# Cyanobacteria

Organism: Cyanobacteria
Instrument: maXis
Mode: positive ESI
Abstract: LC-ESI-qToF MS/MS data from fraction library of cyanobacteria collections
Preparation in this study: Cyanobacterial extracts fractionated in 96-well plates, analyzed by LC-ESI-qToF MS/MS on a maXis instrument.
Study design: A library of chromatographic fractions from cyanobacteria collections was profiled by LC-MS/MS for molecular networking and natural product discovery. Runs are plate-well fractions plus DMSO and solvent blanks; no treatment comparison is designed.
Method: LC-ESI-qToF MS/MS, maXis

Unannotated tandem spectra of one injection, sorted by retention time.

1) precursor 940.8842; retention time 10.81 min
Product m/z | Intensity
158.962 | 292
226.953 | 397
227.956 | 104
230.926 | 110
269.057 | 90
345.027 | 88
362.927 | 161
389.846 | 88
395.272 | 96
411.929 | 96
430.922 | 90
438.496 | 100
456.847 | 90
479.031 | 110
494.267 | 94
498.899 | 128
522.596 | 999
523.596 | 502
524.595 | 188
525.612 | 143
566.890 | 124
699.275 | 96
805.549 | 100
808.733 | 96
809.242 | 106
847.430 | 90
874.715 | 102
938.523 | 92

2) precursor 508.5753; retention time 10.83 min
Product m/z | Intensity
185.896 | 88
198.226 | 58
208.880 | 46
226.951 | 52
238.912 | 55
240.277 | 54
251.114 | 46
256.294 | 50
284.332 | 60
284.920 | 50
285.283 | 50
287.796 | 52
336.811 | 54
430.932 | 54
440.144 | 44
440.291 | 49
441.303 | 360
442.300 | 76
445.816 | 63
465.340 | 58
474.825 | 68
489.822 | 50
505.527 | 43
506.399 | 71
506.550 | 52
508.581 | 999

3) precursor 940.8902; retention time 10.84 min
Product m/z | Intensity
158.968 | 80
226.952 | 230
256.967 | 85
271.312 | 58
345.028 | 58
362.930 | 71
371.166 | 64
430.912 | 117
498.905 | 66
519.548 | 69
521.371 | 64
522.428 | 61
522.596 | 999
523.598 | 512
524.598 | 104
550.808 | 63
566.895 | 70
588.130 | 61
634.855 | 111
702.874 | 73
770.863 | 74
789.788 | 73
802.796 | 61
820.264 | 63
838.837 | 61
877.485 | 76
901.717 | 83
917.016 | 66

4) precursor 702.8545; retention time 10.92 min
Product m/z | Intensity
158.962 | 189
164.919 | 58
176.982 | 51
226.952 | 336
227.950 | 45
252.874 | 48
286.312 | 61
289.134 | 56
293.179 | 46
294.939 | 70
320.861 | 43
362.929 | 259
364.934 | 54
430.915 | 999
431.917 | 85
432.919 | 62
446.892 | 45
496.916 | 44
498.905 | 164
566.888 | 315
566.984 | 49
608.759 | 54
634.876 | 83
660.809 | 51
664.339 | 57
686.503 | 49
699.997 | 45
700.381 | 45

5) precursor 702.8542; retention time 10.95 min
Product m/z | Intensity
90.976 | 102
158.965 | 268
184.893 | 56
226.952 | 506
227.956 | 100
266.888 | 54
287.165 | 53
294.943 | 55
298.919 | 62
340.029 | 53
354.837 | 59
362.925 | 274
420.349 | 65
420.827 | 61
429.919 | 59
430.915 | 999
431.918 | 67
441.305 | 63
456.852 | 66
474.746 | 66
498.907 | 282
501.925 | 78
549.808 | 72
566.893 | 296
605.546 | 58
634.873 | 89
698.977 | 61
702.859 | 68

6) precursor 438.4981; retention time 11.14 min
Product m/z | Intensity
156.174 | 76
242.283 | 105
272.326 | 86
315.161 | 92
320.873 | 126
321.858 | 76
371.170 | 84
436.277 | 76
438.502 | 999

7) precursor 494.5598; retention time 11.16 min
Product m/z | Intensity
127.153 | 10
158.967 | 18
208.106 | 12
216.912 | 9
226.953 | 101
242.280 | 9
242.303 | 9
243.285 | 9
252.140 | 8
258.082 | 9
259.914 | 10
266.092 | 9
270.313 | 10
288.914 | 10
311.028 | 9
358.936 | 10
362.929 | 21
404.760 | 9
429.185 | 10
430.912 | 17
444.804 | 10
452.155 | 12
463.797 | 9
465.790 | 9
488.065 | 10
491.783 | 9
492.548 | 14
494.566 | 999

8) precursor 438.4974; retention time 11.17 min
Product m/z | Intensity
158.980 | 506
185.895 | 999
226.948 | 549
227.959 | 900
244.292 | 535
286.309 | 506
315.227 | 704
321.847 | 535
352.203 | 521
371.169 | 591
371.837 | 886

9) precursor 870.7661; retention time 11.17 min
Product m/z | Intensity
146.119 | 101
158.962 | 230
216.918 | 93
226.951 | 999
242.925 | 93
320.880 | 91
325.277 | 106
362.926 | 270
421.828 | 91
430.913 | 112
431.920 | 108
447.911 | 127
468.798 | 101
498.911 | 125
522.646 | 91
566.892 | 201
614.400 | 116
617.418 | 95
666.819 | 103
670.051 | 99
689.772 | 91
735.923 | 110
736.890 | 91
753.766 | 106
801.803 | 99
802.490 | 97
867.544 | 93
868.561 | 101

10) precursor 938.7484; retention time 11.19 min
Product m/z | Intensity
158.962 | 135
192.074 | 79
226.952 | 999
254.107 | 84
255.992 | 102
294.940 | 203
362.927 | 262
430.923 | 135
432.926 | 88
441.328 | 79
493.251 | 86
522.600 | 459
523.610 | 213
567.948 | 111
585.373 | 79
610.283 | 86
634.874 | 115
660.872 | 100
686.484 | 82
702.867 | 161
725.235 | 81
736.664 | 93
770.846 | 102
847.293 | 79
867.082 | 79
892.442 | 82
903.063 | 95
936.515 | 79

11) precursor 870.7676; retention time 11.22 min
Product m/z | Intensity
158.964 | 124
197.079 | 98
226.952 | 999
227.949 | 101
240.058 | 94
242.926 | 107
256.974 | 116
329.122 | 101
352.827 | 137
362.926 | 175
384.200 | 103
430.918 | 130
431.924 | 111
488.848 | 103
494.564 | 113
498.903 | 246
566.893 | 225
598.992 | 103
611.562 | 94
615.508 | 148
702.853 | 118
703.868 | 148
714.756 | 120
716.279 | 139
782.728 | 94
789.592 | 105
837.224 | 105
867.572 | 124

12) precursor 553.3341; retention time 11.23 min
Product m/z | Intensity
162.944 | 40
184.081 | 47
190.018 | 51
226.952 | 39
284.909 | 43
299.176 | 40
302.833 | 46
343.129 | 42
354.893 | 44
385.156 | 41
388.236 | 44
398.960 | 39
441.219 | 66
441.297 | 60
455.499 | 43
497.281 | 999
497.404 | 53
498.281 | 373
499.279 | 183
506.568 | 44
507.231 | 43
533.407 | 44
534.572 | 44
539.317 | 80
550.536 | 41
550.624 | 151
551.316 | 74
551.634 | 86

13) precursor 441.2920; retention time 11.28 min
Product m/z | Intensity
162.899 | 70
170.968 | 76
172.115 | 70
173.022 | 83
186.219 | 78
189.016 | 69
197.235 | 79
199.104 | 123
226.949 | 90
251.944 | 76
269.103 | 92
284.291 | 70
306.914 | 94
314.866 | 85
315.162 | 87
345.135 | 92
353.822 | 74
371.159 | 168
373.273 | 72
379.413 | 76
396.968 | 72
437.434 | 74
438.281 | 87
438.504 | 999
439.155 | 79
439.263 | 83
439.467 | 81
439.507 | 983

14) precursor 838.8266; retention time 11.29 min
Product m/z | Intensity
158.965 | 419
226.906 | 110
226.952 | 999
227.158 | 115
227.958 | 223
231.068 | 99
291.192 | 129
294.942 | 97
362.929 | 207
378.901 | 113
430.914 | 306
432.904 | 90
442.871 | 110
482.204 | 131
498.897 | 311
539.275 | 110
566.891 | 472
567.918 | 154
592.865 | 101
634.867 | 477
635.870 | 115
652.371 | 170
682.962 | 101
691.540 | 110
702.868 | 819
713.378 | 115
727.106 | 97
787.334 | 94

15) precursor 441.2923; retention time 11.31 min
Product m/z | Intensity
126.834 | 41
161.057 | 41
172.036 | 53
207.876 | 56
226.950 | 40
260.883 | 41
265.134 | 58
315.151 | 39
371.162 | 38
438.299 | 66
438.502 | 411
439.258 | 61
439.337 | 46
439.504 | 370
441.297 | 999

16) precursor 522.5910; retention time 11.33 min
Product m/z | Intensity
101.062 | 7
226.951 | 9
243.287 | 5
252.874 | 5
270.315 | 18
271.324 | 9
277.138 | 6
320.862 | 16
330.837 | 6
370.420 | 6
388.851 | 17
417.252 | 6
443.296 | 5
518.897 | 5
520.321 | 6
520.583 | 15
522.595 | 999

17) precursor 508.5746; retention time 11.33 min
Product m/z | Intensity
158.970 | 114
178.898 | 83
216.920 | 69
226.950 | 94
227.244 | 81
256.256 | 90
256.295 | 105
269.909 | 63
284.294 | 69
293.103 | 78
308.892 | 65
355.091 | 70
373.160 | 81
373.187 | 106
382.418 | 76
407.263 | 72
439.157 | 114
441.298 | 124
442.299 | 88
443.309 | 87
486.280 | 69
492.550 | 63
505.415 | 78
506.392 | 72
506.506 | 67
506.568 | 142
508.580 | 999

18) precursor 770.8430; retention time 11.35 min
Product m/z | Intensity
108.083 | 70
158.966 | 310
160.971 | 73
190.928 | 62
195.000 | 69
226.953 | 999
242.923 | 57
243.940 | 58
251.998 | 57
311.924 | 61
345.164 | 68
362.928 | 291
419.681 | 68
430.915 | 630
431.914 | 61
432.921 | 64
442.883 | 60
483.367 | 58
498.902 | 664
499.907 | 109
566.889 | 400
567.889 | 91
588.671 | 60
634.882 | 197
702.865 | 86
707.426 | 64
768.885 | 61
770.853 | 95

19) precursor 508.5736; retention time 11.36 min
Product m/z | Intensity
184.889 | 519
226.951 | 413
254.284 | 394
270.310 | 365
309.013 | 394
341.193 | 404
346.778 | 356
359.215 | 375
371.151 | 461
373.123 | 490
375.897 | 336
380.382 | 356
439.009 | 346
439.159 | 509
440.140 | 452
441.298 | 999
442.305 | 298
453.794 | 394
487.801 | 442
505.518 | 682
506.557 | 346

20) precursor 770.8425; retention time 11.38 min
Product m/z | Intensity
158.965 | 371
226.953 | 999
263.122 | 62
294.944 | 67
362.927 | 268
363.922 | 62
403.666 | 60
430.916 | 569
434.949 | 65
473.910 | 65
494.564 | 60
498.900 | 508
499.901 | 171
500.907 | 79
501.359 | 80
547.314 | 60
566.896 | 230
567.892 | 87
634.882 | 193
635.883 | 83
660.396 | 95
671.325 | 61
702.438 | 71
702.863 | 238
707.469 | 72
721.813 | 65
767.522 | 105
770.842 | 167

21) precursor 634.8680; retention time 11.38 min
Product m/z | Intensity
99.065 | 115
158.965 | 418
183.084 | 86
199.993 | 91
226.952 | 999
227.957 | 81
228.961 | 75
247.022 | 111
252.868 | 72
298.925 | 90
330.170 | 97
354.373 | 84
362.928 | 586
363.933 | 135
364.926 | 156
430.919 | 619
431.915 | 95
467.760 | 108
485.409 | 74
498.896 | 170
508.533 | 104
510.568 | 72
566.888 | 135
569.377 | 249
602.378 | 81
632.374 | 70
632.437 | 120
634.864 | 133

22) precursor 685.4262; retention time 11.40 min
Product m/z | Intensity
106.950 | 64
158.965 | 76
226.950 | 241
263.123 | 68
284.127 | 78
294.940 | 99
296.138 | 85
296.875 | 92
349.158 | 68
362.930 | 78
381.357 | 71
420.888 | 64
430.918 | 96
502.875 | 71
503.263 | 90
557.832 | 64
566.883 | 68
567.871 | 65
591.291 | 76
614.838 | 76
617.190 | 67
621.425 | 84
636.916 | 68
638.419 | 65
676.496 | 65
681.604 | 73
683.614 | 78
685.436 | 999

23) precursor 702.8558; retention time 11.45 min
Product m/z | Intensity
156.991 | 49
158.963 | 211
184.103 | 45
200.954 | 53
226.953 | 494
230.935 | 51
242.930 | 58
294.936 | 130
362.925 | 341
363.933 | 76
371.169 | 47
392.945 | 51
412.252 | 48
423.903 | 53
430.916 | 999
431.913 | 137
461.654 | 49
498.902 | 342
500.906 | 47
500.980 | 56
525.270 | 51
566.890 | 189
567.892 | 79
601.522 | 63
634.882 | 71
635.884 | 65
699.476 | 57
700.882 | 52

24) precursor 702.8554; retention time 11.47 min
Product m/z | Intensity
118.120 | 56
158.964 | 320
159.974 | 49
216.914 | 51
220.041 | 56
226.953 | 715
228.967 | 55
294.939 | 123
362.926 | 322
363.935 | 114
385.183 | 50
430.914 | 999
431.923 | 223
439.146 | 55
498.903 | 351
499.903 | 58
500.904 | 115
529.818 | 62
533.369 | 52
566.886 | 186
621.404 | 52
634.877 | 79
635.378 | 49
699.487 | 110
700.488 | 49
700.664 | 62
700.917 | 61
702.854 | 108

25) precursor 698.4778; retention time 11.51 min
Product m/z | Intensity
90.974 | 82
158.963 | 445
226.952 | 999
227.946 | 104
289.912 | 104
294.936 | 127
309.286 | 98
311.296 | 198
362.925 | 394
414.775 | 104
422.885 | 82
427.263 | 108
430.912 | 523
434.888 | 127
442.320 | 100
460.805 | 112
488.775 | 88
498.898 | 233
566.883 | 454
634.864 | 94
654.543 | 114
672.791 | 92
694.624 | 151
695.639 | 198
696.487 | 86
696.546 | 88
696.640 | 96
698.481 | 364

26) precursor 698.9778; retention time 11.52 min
Product m/z | Intensity
158.963 | 320
168.171 | 93
226.951 | 999
227.971 | 128
229.895 | 93
249.190 | 95
261.890 | 84
294.939 | 212
309.278 | 86
310.276 | 163
311.139 | 104
311.296 | 271
313.291 | 95
362.926 | 366
390.269 | 90
426.882 | 90
428.277 | 95
430.914 | 648
498.902 | 84
499.905 | 97
543.803 | 97
545.884 | 84
566.882 | 547
570.366 | 104
634.415 | 84
634.872 | 210
695.640 | 174
698.987 | 273

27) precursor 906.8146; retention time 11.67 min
Product m/z | Intensity
158.963 | 123
218.916 | 80
226.953 | 999
231.132 | 85
244.936 | 87
252.871 | 80
294.941 | 98
362.928 | 211
388.874 | 113
430.914 | 306
437.180 | 100
490.870 | 80
498.905 | 293
512.846 | 82
536.275 | 123
551.331 | 85
563.813 | 80
566.889 | 120
574.497 | 79
634.871 | 346
702.856 | 290
770.851 | 205
779.534 | 88
786.820 | 79
838.817 | 100
851.810 | 79
853.496 | 95
902.613 | 85

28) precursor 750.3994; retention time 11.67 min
Product m/z | Intensity
158.961 | 57
226.956 | 131
252.871 | 60
300.097 | 93
304.985 | 58
320.853 | 58
346.785 | 63
362.918 | 134
382.999 | 58
430.915 | 111
447.907 | 106
515.893 | 58
613.014 | 83
618.991 | 71
652.872 | 84
693.367 | 141
702.866 | 63
708.294 | 76
709.381 | 999
710.385 | 579
711.381 | 462
712.390 | 154
713.371 | 111
719.841 | 57
746.849 | 157
747.664 | 68
747.849 | 68
750.406 | 106

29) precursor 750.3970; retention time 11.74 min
Product m/z | Intensity
158.966 | 22
205.052 | 13
226.953 | 65
270.985 | 12
272.981 | 12
283.163 | 10
329.250 | 11
363.224 | 11
430.913 | 20
631.431 | 13
653.323 | 27
693.352 | 34
693.601 | 12
694.361 | 20
695.351 | 18
695.411 | 15
709.385 | 999
710.269 | 12
710.387 | 501
710.598 | 11
711.384 | 567
712.386 | 171
713.392 | 47
714.395 | 10
746.852 | 17
747.592 | 17
747.854 | 20
748.842 | 13

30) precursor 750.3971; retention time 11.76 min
Product m/z | Intensity
226.953 | 26
362.924 | 16
653.321 | 17
693.350 | 36
694.349 | 15
709.381 | 999
710.384 | 452
711.380 | 422
712.384 | 170
713.389 | 42
746.833 | 17
746.867 | 13
747.860 | 11
750.403 | 61

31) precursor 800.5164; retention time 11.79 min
Product m/z | Intensity
120.988 | 86
158.965 | 250
159.966 | 80
226.952 | 632
252.881 | 80
342.194 | 88
362.930 | 136
430.913 | 214
472.294 | 95
474.282 | 95
498.899 | 416
498.969 | 88
522.616 | 94
528.284 | 86
546.295 | 101
566.894 | 109
573.391 | 84
614.442 | 126
625.839 | 118
634.873 | 92
651.902 | 103
728.506 | 248
729.513 | 191
730.515 | 88
736.820 | 84
743.312 | 84
797.295 | 84
800.524 | 999

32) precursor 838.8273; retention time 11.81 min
Product m/z | Intensity
90.979 | 58
158.966 | 205
179.051 | 62
226.954 | 999
233.125 | 78
235.126 | 58
256.961 | 56
272.977 | 60
294.951 | 93
295.098 | 60
298.094 | 56
315.234 | 76
362.926 | 346
365.958 | 69
430.914 | 362
433.320 | 56
461.322 | 65
498.901 | 176
566.323 | 62
566.890 | 726
616.698 | 62
634.884 | 359
702.863 | 467
703.876 | 101
729.288 | 61
770.842 | 84
771.866 | 92
838.827 | 128

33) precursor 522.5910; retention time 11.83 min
Product m/z | Intensity
158.963 | 7
205.927 | 6
216.925 | 7
252.879 | 6
254.281 | 5
270.283 | 5
270.315 | 30
271.322 | 5
282.314 | 6
283.323 | 7
317.946 | 6
320.865 | 18
329.187 | 6
382.326 | 5
388.848 | 18
391.861 | 6
418.788 | 8
451.499 | 7
456.830 | 6
464.520 | 10
478.866 | 6
480.501 | 5
481.291 | 6
489.293 | 6
520.504 | 6
520.586 | 29
520.659 | 6
522.598 | 999

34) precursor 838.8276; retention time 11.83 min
Product m/z | Intensity
90.973 | 77
115.145 | 63
158.966 | 150
207.160 | 60
226.951 | 999
227.961 | 84
230.929 | 87
235.131 | 71
294.929 | 66
354.264 | 63
362.924 | 246
363.931 | 73
383.284 | 73
389.343 | 74
397.241 | 60
430.915 | 355
494.581 | 70
497.083 | 60
566.889 | 371
568.905 | 80
586.466 | 89
634.872 | 96
702.864 | 339
709.317 | 63
770.845 | 253
798.307 | 64
818.714 | 68
835.754 | 80

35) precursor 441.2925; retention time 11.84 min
Product m/z | Intensity
158.963 | 419
303.042 | 402
308.908 | 366
341.006 | 428
371.219 | 393
372.167 | 375
406.201 | 437
438.465 | 901
438.500 | 999
439.162 | 241
439.330 | 428
439.509 | 812

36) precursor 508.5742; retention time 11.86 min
Product m/z | Intensity
158.963 | 999
159.126 | 688
226.954 | 701
254.292 | 506
256.267 | 558
256.298 | 493
270.317 | 571
271.145 | 480
278.101 | 506
284.295 | 597
284.329 | 584
284.819 | 753
353.793 | 454
357.245 | 545
437.355 | 571
439.149 | 428
441.300 | 921
454.520 | 662
505.369 | 636
506.351 | 584
506.488 | 467
506.525 | 714
506.567 | 441
506.600 | 623

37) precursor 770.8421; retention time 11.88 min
Product m/z | Intensity
147.115 | 63
158.966 | 151
161.130 | 56
226.952 | 999
227.952 | 55
230.934 | 60
259.910 | 65
289.096 | 63
360.952 | 153
361.969 | 58
362.926 | 262
362.996 | 57
417.007 | 203
429.307 | 82
430.912 | 622
431.915 | 80
473.078 | 194
474.069 | 121
498.903 | 537
529.116 | 86
566.886 | 476
567.898 | 53
634.871 | 418
702.862 | 55
704.847 | 58
711.362 | 57
768.349 | 64
770.837 | 90

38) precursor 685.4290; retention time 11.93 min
Product m/z | Intensity
149.045 | 79
158.969 | 74
200.956 | 101
226.052 | 72
226.949 | 210
262.178 | 71
299.067 | 82
311.941 | 81
322.222 | 109
336.971 | 84
352.383 | 71
362.930 | 133
379.918 | 79
384.782 | 72
410.283 | 81
431.084 | 135
475.744 | 81
498.458 | 74
547.175 | 72
591.427 | 84
615.575 | 86
627.488 | 76
651.409 | 72
682.425 | 72
682.785 | 77
683.688 | 74
683.727 | 86
685.432 | 999

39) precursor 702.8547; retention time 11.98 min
Product m/z | Intensity
143.010 | 38
158.103 | 36
158.964 | 168
162.997 | 37
226.952 | 482
227.951 | 53
269.130 | 33
289.095 | 33
294.938 | 106
345.157 | 98
348.079 | 36
361.134 | 49
362.144 | 44
362.925 | 211
364.929 | 73
401.222 | 59
402.274 | 33
430.915 | 999
431.920 | 83
498.901 | 178
499.895 | 49
501.317 | 38
519.269 | 33
566.890 | 178
634.874 | 62
665.425 | 37
699.481 | 88
700.685 | 57

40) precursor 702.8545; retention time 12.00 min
Product m/z | Intensity
158.964 | 228
190.130 | 50
226.951 | 819
227.954 | 72
294.936 | 76
303.890 | 47
305.088 | 47
345.161 | 69
348.075 | 50
362.162 | 50
362.927 | 457
363.932 | 79
401.228 | 68
402.230 | 86
404.136 | 54
409.274 | 50
430.914 | 999
431.913 | 105
433.367 | 52
436.351 | 57
498.901 | 494
566.887 | 252
567.883 | 53
634.875 | 74
671.379 | 52
698.993 | 50
699.533 | 87
699.990 | 51

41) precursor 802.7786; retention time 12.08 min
Product m/z | Intensity
123.935 | 118
137.120 | 98
140.114 | 113
146.117 | 329
147.117 | 109
158.965 | 144
226.951 | 999
227.953 | 183
294.945 | 181
305.173 | 107
327.038 | 87
343.211 | 113
362.927 | 276
365.919 | 102
427.147 | 85
430.915 | 361
430.964 | 109
474.286 | 159
498.900 | 344
522.596 | 135
528.299 | 98
547.314 | 104
566.884 | 200
647.473 | 85
769.476 | 104
770.876 | 113
774.038 | 98
800.631 | 120

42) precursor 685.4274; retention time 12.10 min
Product m/z | Intensity
200.954 | 5
226.951 | 15
430.925 | 9
447.898 | 5
616.567 | 7
665.463 | 5
683.653 | 8
685.437 | 999

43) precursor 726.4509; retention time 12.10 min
Product m/z | Intensity
685.436 | 999
685.723 | 10
686.440 | 411
687.443 | 126
688.450 | 22
703.441 | 12
723.610 | 12

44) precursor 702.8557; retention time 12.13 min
Product m/z | Intensity
131.086 | 84
141.901 | 72
158.964 | 355
160.005 | 85
223.093 | 100
226.951 | 879
227.954 | 120
229.096 | 72
289.100 | 84
294.935 | 105
305.068 | 69
336.923 | 67
345.155 | 87
348.328 | 75
361.129 | 74
362.926 | 254
363.922 | 82
430.912 | 999
431.914 | 123
439.204 | 133
495.255 | 110
498.900 | 354
499.132 | 74
566.884 | 154
651.829 | 70
663.448 | 67
685.432 | 102
686.441 | 67

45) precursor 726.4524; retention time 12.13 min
Product m/z | Intensity
685.436 | 999
686.438 | 496
687.440 | 104
688.442 | 13
726.460 | 24

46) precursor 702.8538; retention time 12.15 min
Product m/z | Intensity
95.088 | 93
158.965 | 541
159.973 | 87
211.039 | 87
214.993 | 89
226.953 | 846
289.097 | 79
291.201 | 140
294.939 | 93
362.924 | 507
363.932 | 146
379.141 | 83
379.195 | 85
402.223 | 79
404.802 | 78
430.914 | 999
430.993 | 91
431.921 | 219
432.908 | 98
437.209 | 87
495.263 | 218
498.904 | 256
525.867 | 79
566.885 | 189
567.885 | 85
634.881 | 201
663.447 | 197
698.991 | 83

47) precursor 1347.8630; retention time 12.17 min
Product m/z | Intensity
158.965 | 27
226.953 | 92
294.938 | 24
305.771 | 23
428.806 | 19
496.495 | 23
498.903 | 37
500.913 | 22
635.896 | 22
672.309 | 21
685.434 | 999
685.569 | 22
686.438 | 320
687.440 | 118
688.421 | 21
688.961 | 18
703.435 | 34
704.437 | 20
704.485 | 18
726.455 | 42
728.463 | 22
787.802 | 22
794.812 | 23
843.783 | 19
954.093 | 20
1017.817 | 30
1232.291 | 18
1312.182 | 21

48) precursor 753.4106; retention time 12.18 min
Product m/z | Intensity
158.965 | 100
201.976 | 58
226.951 | 131
311.931 | 50
430.911 | 64
458.836 | 49
467.941 | 54
486.408 | 45
521.226 | 56
617.571 | 55
653.310 | 63
685.115 | 46
685.434 | 999
686.439 | 451
687.444 | 103
693.348 | 109
694.350 | 62
696.345 | 61
709.380 | 919
710.384 | 552
711.383 | 965
712.382 | 366
713.387 | 141
726.457 | 80
727.422 | 49
750.409 | 55
751.405 | 86
751.575 | 52

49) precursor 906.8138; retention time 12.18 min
Product m/z | Intensity
130.999 | 132
158.963 | 147
158.985 | 108
226.953 | 999
228.954 | 108
239.121 | 99
241.145 | 121
242.283 | 119
244.167 | 104
245.089 | 112
249.156 | 168
268.960 | 97
294.938 | 224
352.902 | 97
362.930 | 283
430.917 | 472
498.905 | 360
499.904 | 136
502.880 | 104
524.231 | 99
566.893 | 341
568.903 | 114
634.876 | 296
685.446 | 166
702.858 | 248
770.849 | 343
825.820 | 104
904.711 | 119

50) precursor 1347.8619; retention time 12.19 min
Product m/z | Intensity
226.947 | 65
306.199 | 32
362.935 | 43
363.942 | 31
390.200 | 31
430.912 | 43
566.883 | 59
664.452 | 30
666.511 | 31
685.436 | 999
686.443 | 350
687.439 | 193
687.498 | 39
689.427 | 29
715.650 | 31
726.612 | 34
760.816 | 33
796.770 | 33
922.823 | 35
1017.744 | 30
1018.751 | 32
1018.982 | 37
1114.794 | 29
1200.755 | 36
1272.716 | 32
1300.717 | 31
1321.002 | 30
1347.871 | 129

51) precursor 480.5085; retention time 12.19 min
Product m/z | Intensity
158.963 | 494
206.042 | 459
226.954 | 999
226.981 | 402
228.237 | 620
228.289 | 609
243.934 | 459
256.263 | 850
257.264 | 345
270.283 | 505
270.308 | 528
282.318 | 436
343.130 | 402
356.177 | 528
411.243 | 517
441.304 | 620
445.278 | 620
451.262 | 471
478.248 | 643
478.521 | 471
